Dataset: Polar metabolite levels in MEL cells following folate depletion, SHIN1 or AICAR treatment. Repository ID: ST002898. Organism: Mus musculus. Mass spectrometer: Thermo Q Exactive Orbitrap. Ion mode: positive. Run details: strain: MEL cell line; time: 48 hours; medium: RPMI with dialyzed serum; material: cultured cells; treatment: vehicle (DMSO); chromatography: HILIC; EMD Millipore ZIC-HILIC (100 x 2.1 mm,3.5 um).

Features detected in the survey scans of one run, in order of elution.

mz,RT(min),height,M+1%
526.315,1.98,2.9e5,-
280.175,1.98,2.9e5,-
353.306,1.98,2.8e5,-
263.149,1.98,2.5e5,-
357.237,1.98,2.4e5,-
401.262,1.99,2.2e5,-
508.377,2.01,1.7e6,30
189.040,2.01,1.7e6,-
311.233,2.01,1.6e6,23
330.337,2.01,1.2e6,-
324.228,2.01,1.1e6,32
284.222,2.01,1.1e6,7
105.055,2.01,1.0e6,-
255.159,2.01,8.5e5,-
214.180,2.01,7.9e5,-
113.060,2.01,5.8e5,-
510.356,2.01,5.7e5,-
608.386,2.01,5.2e5,-
842.663,2.01,5.2e5,-
237.160,2.01,5.2e5,-
764.598,2.01,5.0e5,-
325.249,2.01,4.9e5,-
498.284,2.01,4.8e5,-
169.086,2.01,4.7e5,-
330.191,2.01,4.6e5,-
328.321,2.01,4.5e5,-
272.186,2.01,4.4e5,-
652.412,2.01,4.3e5,-
454.294,2.01,4.2e5,15
706.573,2.01,4.2e5,-
264.072,2.01,4.0e5,-
233.085,2.01,3.9e5,-
313.212,2.01,3.7e5,-
261.072,2.01,3.7e5,-
172.170,2.01,3.5e5,-
167.107,2.01,3.2e5,-
365.302,2.01,2.7e5,-
267.170,2.01,2.3e5,-
364.124,2.01,2.3e5,-
268.082,2.01,2.2e5,-
423.275,2.01,2.1e5,-
525.376,2.01,1.4e6,-
73.029,2.03,1.9e6,-
217.107,2.03,1.1e6,-
87.044,2.03,1.1e6,-
259.022,2.03,9.8e5,-
196.061,2.03,9.5e5,-
564.360,2.03,9.0e5,-
256.045,2.03,6.6e5,-
207.159,2.03,6.6e5,-
207.050,2.03,5.7e5,-
480.309,2.03,5.4e5,43
648.381,2.03,5.2e5,-
171.029,2.03,4.8e5,-
193.159,2.03,4.7e5,-
239.090,2.03,3.9e5,-
309.227,2.03,3.8e5,-
327.228,2.03,3.2e5,-
509.286,2.03,2.9e5,-
515.336,2.03,2.7e5,-
383.256,2.03,2.3e5,-
326.108,2.03,2.1e5,-
329.316,2.03,2.1e5,-
531.330,2.03,9.2e5,43
266.158,2.03,2.5e5,-
186.076,2.05,1.9e6,-
225.087,2.05,9.6e5,-
510.393,2.05,8.8e5,33
575.356,2.05,7.3e5,-
319.144,2.05,6.3e5,11
482.325,2.05,5.0e5,14
356.280,2.05,4.8e5,-
560.328,2.05,4.5e5,-
149.060,2.05,4.4e5,-
731.578,2.05,4.1e5,-
331.340,2.05,3.5e5,-
116.071,2.05,3.4e5,-
355.166,2.05,2.8e5,-
800.651,2.05,2.8e5,-
526.378,2.05,2.7e5,-
272.222,2.05,2.6e5,-
253.082,2.05,2.5e5,-
267.243,2.05,2.5e5,-
387.213,2.05,2.2e5,-
508.341,2.06,3.3e5,16
465.260,2.06,2.7e5,-
230.212,2.08,2.0e6,-
520.334,2.08,1.2e6,25
320.098,2.08,5.9e5,-
604.355,2.08,5.6e5,-
233.066,2.08,5.6e5,-
83.067,2.08,5.0e5,-
703.546,2.08,5.0e5,-
269.077,2.08,5.0e5,-
438.298,2.08,4.3e5,-
324.093,2.08,4.1e5,-
220.133,2.08,3.9e5,-
310.114,2.08,3.8e5,-
337.155,2.08,3.4e5,-
254.212,2.08,3.1e5,-
270.206,2.08,2.9e5,-
517.331,2.08,2.7e5,-
270.170,2.08,2.6e5,-
536.372,2.08,2.5e5,-
471.309,2.08,2.5e5,-
324.166,2.08,2.5e5,-
298.056,2.08,2.4e5,-
298.092,2.08,2.4e5,-
284.205,2.08,2.3e5,-
502.290,2.08,2.2e5,-
468.309,2.08,1.3e6,-
476.307,2.08,1.2e6,28
335.107,2.08,1.1e6,8
443.277,2.08,9.1e5,-
480.346,2.08,4.7e5,-
217.082,2.10,1.4e6,-
216.196,2.10,9.8e5,-
171.149,2.10,6.6e5,-
237.170,2.10,6.3e5,-
239.212,2.10,5.6e5,-
267.061,2.10,4.9e5,-
112.039,2.10,4.8e5,-
518.322,2.10,4.4e5,-
301.293,2.10,4.1e5,-
160.043,2.10,3.5e5,-
305.038,2.10,3.3e5,-
299.197,2.10,3.1e5,-
123.081,2.10,3.0e5,-
352.124,2.10,2.7e5,-
253.228,2.10,2.5e5,-
282.061,2.10,2.1e5,-
452.278,2.10,2.1e5,-
268.103,2.11,6.9e5,-
372.331,2.11,5.9e5,-
516.303,2.11,4.7e5,17
436.109,2.11,4.4e5,-
453.137,2.11,3.0e5,-
269.186,2.13,2.0e6,18
432.281,2.13,1.8e6,21
144.029,2.13,1.8e6,-
216.051,2.13,1.7e6,-
116.034,2.13,1.2e6,-
487.304,2.13,1.2e6,30
242.175,2.13,1.1e6,-
181.170,2.13,9.9e5,-
154.050,2.13,6.4e5,-
172.133,2.13,5.7e5,-
461.349,2.13,4.4e5,-
276.108,2.13,4.4e5,-
260.096,2.13,4.1e5,-
258.170,2.13,3.3e5,-
284.088,2.13,3.2e5,-
357.181,2.13,3.0e5,-
274.274,2.13,2.9e5,-
361.124,2.13,2.9e5,-
286.274,2.13,2.7e5,-
285.130,2.13,2.6e5,-
290.106,2.13,2.5e5,-
297.072,2.13,2.4e5,-
444.281,2.13,2.4e5,-
421.109,2.13,2.2e5,-
399.251,2.13,6.3e5,-
240.232,2.15,1.7e6,-
223.181,2.15,1.2e6,-
237.061,2.15,1.1e6,-
253.191,2.15,8.7e5,-
785.652,2.15,8.3e5,-
146.118,2.15,6.8e5,-
195.040,2.15,6.5e5,-
731.607,2.15,6.1e5,-
330.082,2.15,5.9e5,-
282.279,2.15,5.8e5,-
303.123,2.15,5.6e5,-
198.186,2.15,5.4e5,-
258.134,2.15,4.8e5,-
338.160,2.15,4.7e5,-
472.276,2.15,4.2e5,-
241.155,2.15,4.0e5,-
469.313,2.15,4.0e5,-
341.098,2.15,2.4e5,-
353.135,2.15,2.4e5,-
473.280,2.15,2.3e5,-
321.133,2.16,1.9e6,20
336.129,2.16,1.2e6,-
452.121,2.16,7.5e5,-
302.087,2.16,5.4e5,-
275.017,2.16,3.2e5,-
451.125,2.16,3.0e5,-
484.148,2.16,2.8e5,-
294.082,2.17,1.5e6,-
198.040,2.17,1.5e6,-
225.196,2.17,1.2e6,-
301.285,2.17,1.1e6,-
182.045,2.17,1.1e6,-
153.066,2.17,1.1e6,-
812.672,2.17,9.1e5,-
240.050,2.17,8.0e5,-
266.173,2.17,7.9e5,-
298.274,2.17,7.8e5,-
241.119,2.17,7.7e5,-
180.102,2.17,7.1e5,-
355.225,2.17,5.8e5,-
206.103,2.17,5.6e5,-
255.170,2.17,5.5e5,-
517.101,2.17,5.3e5,-
408.114,2.17,5.2e5,-
512.336,2.17,4.9e5,-
253.155,2.17,4.8e5,-
285.181,2.17,4.0e5,-
362.109,2.17,3.6e5,-
340.124,2.17,3.3e5,-
267.207,2.17,3.2e5,-
432.311,2.17,3.2e5,-
450.322,2.17,3.1e5,-
213.099,2.17,3.0e5,-
359.109,2.17,2.9e5,-
344.098,2.17,2.9e5,-
371.229,2.17,2.8e5,-
426.125,2.17,2.6e5,-
360.093,2.17,2.6e5,-
491.104,2.20,1.9e6,26
508.131,2.20,1.7e6,18
193.144,2.20,1.6e6,-
649.633,2.20,8.4e5,-
302.305,2.20,4.9e5,-
213.124,2.20,4.8e5,-
402.103,2.20,3.8e5,-
312.072,2.20,3.4e5,-
316.285,2.20,3.3e5,-
209.056,2.20,3.2e5,-
428.250,2.20,3.2e5,-
410.110,2.20,3.0e5,-
268.046,2.20,2.9e5,-
288.108,2.20,2.8e5,-
316.103,2.20,2.6e5,-
267.098,2.20,2.3e5,-
280.264,2.20,2.3e5,-
534.127,2.20,3.9e5,-
273.060,2.20,2.6e5,-
135.102,2.22,1.9e6,-
169.097,2.22,1.5e6,-
256.082,2.22,1.5e6,-
266.223,2.22,7.5e5,-
110.024,2.22,6.5e5,-
285.108,2.22,6.0e5,-
146.045,2.22,5.6e5,-
226.082,2.22,5.4e5,-
168.029,2.22,5.3e5,-
253.082,2.22,4.8e5,-
252.207,2.22,4.5e5,-
329.098,2.22,4.4e5,-
383.130,2.22,4.0e5,-
339.140,2.22,3.9e5,-
316.114,2.22,3.6e5,-
254.114,2.22,3.6e5,-
263.124,2.22,3.2e5,-
400.086,2.22,3.2e5,-
254.248,2.22,3.1e5,-
275.077,2.22,2.7e5,-
468.117,2.22,2.6e5,-
263.077,2.22,2.5e5,-
357.275,2.22,2.5e5,-
281.135,2.23,1.5e6,-
319.114,2.23,1.1e6,-
430.099,2.23,9.8e5,11
274.033,2.23,8.4e5,-
286.054,2.23,4.1e5,-
296.134,2.23,3.1e5,-
239.176,2.25,1.9e6,-
114.055,2.25,1.9e6,-
156.066,2.25,1.7e6,-
253.103,2.25,1.7e6,-
161.045,2.25,1.4e6,-
305.098,2.25,1.4e6,-
102.055,2.25,1.3e6,-
266.124,2.25,1.3e6,-
271.093,2.25,1.2e6,5
241.191,2.25,1.2e6,-
219.064,2.25,1.1e6,-
264.072,2.25,1.1e6,-
121.040,2.25,1.1e6,-
272.124,2.25,1.1e6,-
144.066,2.25,1.1e6,-
226.071,2.25,9.6e5,-
493.128,2.25,9.4e5,13
301.103,2.25,9.2e5,-
132.066,2.25,9.1e5,-
304.103,2.25,8.8e5,-
212.201,2.25,8.4e5,-
70.029,2.25,8.3e5,-
776.642,2.25,7.0e5,-
440.121,2.25,6.7e5,-
272.259,2.25,6.5e5,-
275.088,2.25,6.2e5,-
334.114,2.25,6.1e5,-
285.061,2.25,5.9e5,-
306.119,2.25,5.6e5,-
365.083,2.25,5.5e5,-
256.046,2.25,5.3e5,-
313.103,2.25,5.2e5,-
429.082,2.25,5.1e5,-
219.113,2.25,4.9e5,-
327.202,2.25,4.9e5,-
416.083,2.25,4.5e5,-
271.202,2.25,4.2e5,-
205.082,2.25,4.2e5,-
286.092,2.25,4.1e5,-
314.098,2.25,4.1e5,-
367.099,2.25,3.9e5,-
291.071,2.25,3.6e5,-
390.104,2.25,3.5e5,-
338.108,2.25,3.4e5,-
413.141,2.25,3.3e5,-
305.135,2.25,3.3e5,-
265.082,2.25,3.3e5,-
280.239,2.25,3.1e5,-
374.108,2.25,3.1e5,-
283.175,2.25,1.7e6,-
287.088,2.25,1.1e6,-
304.067,2.25,8.6e5,-
300.071,2.25,8.6e5,-
269.150,2.25,3.5e5,-
291.119,2.25,3.1e5,-
406.099,2.25,3.1e5,-
273.108,2.27,1.9e6,-
212.056,2.27,1.6e6,-
276.072,2.27,1.6e6,14
315.119,2.27,1.6e6,5
215.055,2.27,1.6e6,-
148.097,2.27,1.5e6,-
204.087,2.27,1.4e6,-
134.081,2.27,1.4e6,-
118.050,2.27,1.3e6,-
267.171,2.27,1.3e6,-
197.045,2.27,1.3e6,-
216.087,2.27,1.3e6,-
242.077,2.27,1.1e6,-
165.066,2.27,1.1e6,-
225.051,2.27,1.0e6,-
325.122,2.27,1.0e6,-
227.103,2.27,1.0e6,-
326.244,2.27,9.9e5,7
402.234,2.27,9.1e5,-
123.055,2.27,8.6e5,-
446.260,2.27,8.5e5,-
283.093,2.27,8.2e5,-
217.099,2.27,7.6e5,-
88.039,2.27,7.5e5,-
303.083,2.27,7.5e5,-
241.082,2.27,7.4e5,-
255.098,2.27,7.4e5,-
256.093,2.27,6.8e5,-
342.264,2.27,6.8e5,-
490.287,2.27,6.4e5,-
378.104,2.27,6.2e5,-
318.130,2.27,5.7e5,-
345.130,2.27,5.5e5,-
317.098,2.27,5.2e5,-
254.077,2.27,5.2e5,-
181.061,2.27,5.1e5,-
260.113,2.27,4.9e5,-
534.313,2.27,4.7e5,-
389.120,2.27,4.6e5,-
423.130,2.27,4.6e5,-
281.077,2.27,4.5e5,-
245.114,2.27,4.3e5,-
380.257,2.27,4.3e5,-
365.119,2.27,4.3e5,-
388.088,2.27,4.0e5,-
363.104,2.27,3.9e5,-
285.072,2.27,3.9e5,-
296.075,2.27,3.7e5,-
281.030,2.27,3.7e5,-
327.082,2.27,3.6e5,-
372.093,2.27,3.6e5,-
342.066,2.27,3.6e5,-
357.093,2.27,3.6e5,-
305.087,2.27,3.5e5,-
333.129,2.27,3.4e5,-
133.050,2.27,3.3e5,-
345.093,2.27,3.3e5,-
339.104,2.27,3.2e5,-
354.103,2.27,3.2e5,-
314.087,2.27,3.2e5,-
296.234,2.27,3.1e5,-
424.157,2.27,3.0e5,-
512.162,2.27,2.9e5,-
269.114,2.27,2.9e5,-
271.151,2.28,7.7e5,-
277.103,2.28,5.6e5,-
347.109,2.28,3.6e5,-
350.109,2.28,3.4e5,-
528.181,2.28,2.6e5,-
246.061,2.29,1.9e6,-
211.072,2.29,1.7e6,-
184.170,2.29,1.3e6,-
196.097,2.29,8.0e5,-
478.118,2.29,6.7e5,-
203.064,2.29,5.5e5,-
158.081,2.29,4.6e5,-
